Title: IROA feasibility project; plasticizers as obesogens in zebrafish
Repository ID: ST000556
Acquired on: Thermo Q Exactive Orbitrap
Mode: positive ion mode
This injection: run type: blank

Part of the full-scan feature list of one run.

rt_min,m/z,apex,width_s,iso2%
10.86,91.528,2.1e4,12,-
10.87,123.116,3.0e4,4,-
10.87,126.005,2.1e4,28,-
10.88,73.532,5.9e4,2,-
10.88,141.127,1.7e4,7,-
10.88,97.534,3.2e4,25,-
10.89,224.146,1.7e4,2,-
10.89,181.122,2.3e4,4,-
10.90,167.142,3.0e4,3,-
10.91,84.064,1.1e5,7,-
10.91,113.036,9.3e4,4,-
10.91,83.037,4.7e4,9,-
10.91,467.093,3.6e4,3,-
10.91,91.504,2.8e4,37,-
10.91,99.557,2.7e4,12,-
10.91,112.037,2.3e4,6,-
10.91,91.528,2.2e4,5,-
10.91,251.162,2.2e4,5,-
10.91,111.070,1.7e4,2,-
10.92,249.205,2.1e4,4,-
10.92,102.007,8.8e4,3,-
10.92,92.024,1.7e4,13,-
10.92,81.501,1.6e4,10,-
10.93,171.138,4.1e4,4,-
10.93,132.531,2.4e4,2,-
10.93,167.107,1.7e4,8,-
10.93,73.532,5.9e4,4,-
10.93,341.157,1.9e4,2,-
10.93,337.073,1.6e4,3,-
10.94,163.075,4.7e4,4,-
10.94,239.127,3.9e4,3,-
10.95,195.137,2.2e4,7,-
10.96,163.111,6.7e4,3,-
10.96,174.994,1.8e4,51,-
10.96,277.215,1.6e4,3,-
10.97,348.275,5.8e4,2,-
10.97,133.101,3.0e4,4,-
10.97,197.625,2.7e4,2,-
10.97,410.221,2.2e4,2,-
10.97,369.192,2.1e4,2,-
10.97,165.128,2.1e4,3,-
10.97,185.100,1.6e4,2,-
10.97,213.600,1.6e4,2,-
10.97,185.153,6.8e4,3,-
10.97,83.517,6.8e4,2,-
10.97,139.111,4.5e4,5,-
10.97,167.143,2.9e4,5,-
10.97,194.106,1.8e4,2,-
10.97,90.550,5.3e4,4,-
10.97,207.136,4.8e4,3,-
10.97,108.518,2.3e4,1,-
10.97,99.506,2.0e4,6,-
10.97,100.533,1.9e4,6,-
10.98,73.532,5.2e4,1,-
10.98,125.096,3.3e4,8,-
10.98,388.277,1.6e4,4,-
10.99,143.106,5.0e4,6,-
10.99,235.130,2.1e4,3,-
11.00,371.239,6.1e4,5,-
11.00,288.921,1.6e4,14,-
11.00,366.283,1.1e5,5,-
11.00,221.073,3.0e4,3,-
11.00,385.182,1.6e4,3,-
11.01,90.506,6.2e4,3,-
11.01,349.257,5.5e4,5,-
11.01,83.517,5.0e4,1,-
11.01,213.148,4.3e4,3,-
11.01,176.083,3.1e4,2,-
11.01,231.158,7.9e4,2,-
11.01,166.112,4.8e4,6,-
11.01,253.105,2.9e4,3,-
11.01,90.550,4.9e4,4,-
11.02,387.274,6.5e4,4,-
11.02,73.532,6.1e4,3,-
11.02,83.517,5.1e4,1,-
11.02,122.071,2.6e4,60,-
11.03,112.520,3.4e4,37,-
11.03,220.935,3.3e4,146,-
11.03,88.023,1.3e5,4,-
11.04,193.973,6.1e4,223,-
11.04,200.073,2.9e4,3,-
11.04,173.916,1.6e4,6,-
11.05,73.532,5.3e4,2,-
11.05,153.091,1.8e4,5,-
11.05,290.268,1.7e4,2,-
11.06,239.127,7.8e4,3,-
11.06,83.517,6.2e4,2,-
11.06,155.143,2.8e4,12,-
11.06,341.157,2.8e4,4,-
11.06,102.007,9.1e4,4,-
11.06,163.075,4.9e4,4,-
11.07,90.507,5.6e4,4,-
11.07,83.517,5.8e4,1,-
11.07,163.038,4.0e4,3,-
11.07,369.263,1.7e4,2,-
11.07,195.065,1.7e4,3,-
11.08,322.186,2.2e4,2,-
11.08,185.100,1.6e4,2,-
11.09,348.275,6.4e4,3,-
11.09,197.625,3.2e4,2,-
